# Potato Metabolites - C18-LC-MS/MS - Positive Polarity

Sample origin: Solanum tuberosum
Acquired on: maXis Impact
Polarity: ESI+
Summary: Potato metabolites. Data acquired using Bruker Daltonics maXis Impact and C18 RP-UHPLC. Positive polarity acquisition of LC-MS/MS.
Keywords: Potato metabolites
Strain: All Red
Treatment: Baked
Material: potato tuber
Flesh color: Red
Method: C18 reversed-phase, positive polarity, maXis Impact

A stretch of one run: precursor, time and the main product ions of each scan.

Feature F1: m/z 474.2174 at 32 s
130.049   54
132.101   67
136.075   43
165.055   33
182.081   28
192.064   29
226.070   38
238.070   100
256.081   59
274.089   74

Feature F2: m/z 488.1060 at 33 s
119.048   20
123.044   21
124.046   8
130.048   8
136.075   100
137.078   10
147.046   23
165.054   85
166.059   17
182.081   79

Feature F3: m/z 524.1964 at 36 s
119.048   9
123.044   19
124.047   9
136.075   77
137.080   10
147.044   13
165.054   92
166.056   15
182.081   100
183.084   20

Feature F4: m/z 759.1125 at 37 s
121.065   39
122.069   6
138.092   15
182.082   2
451.774   1
540.006   2
558.014   1
622.028   100
623.030   15
624.035   3

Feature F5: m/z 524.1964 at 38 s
91.058   4
119.049   8
123.045   20
136.074   70
137.079   7
147.044   11
165.054   79
166.056   14
182.080   100
183.086   12

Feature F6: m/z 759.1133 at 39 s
121.065   38
122.070   3
138.091   11
165.055   3
182.080   4
540.006   6
558.016   3
622.028   100
623.034   17
624.034   4

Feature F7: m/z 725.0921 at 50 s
87.047   8
104.071   57
104.103   4
105.074   3
212.062   4
540.001   4
558.018   4
622.028   100
623.029   20
624.028   7

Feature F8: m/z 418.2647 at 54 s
118.060   14
129.102   100
130.103   15
141.107   20
160.062   14
182.140   14
184.080   14
186.126   34
220.095   18
281.194   15

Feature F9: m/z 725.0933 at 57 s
87.046   11
104.072   48
105.076   4
512.271   3
532.053   3
540.004   3
558.015   5
621.782   3
622.028   100
623.028   22

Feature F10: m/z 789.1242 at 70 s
119.047   3
136.065   3
137.066   3
151.074   72
152.078   6
168.102   27
477.985   3
622.028   100
623.026   12
624.025   4

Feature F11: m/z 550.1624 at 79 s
120.080   57
176.016   39
220.003   39
222.019   30
238.015   54
339.077   39
367.072   31
385.083   100
386.084   27
387.085   24

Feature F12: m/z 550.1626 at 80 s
120.080   44
166.085   24
176.015   59
220.004   24
222.021   30
238.015   31
339.077   38
367.073   29
368.077   19
385.083   100
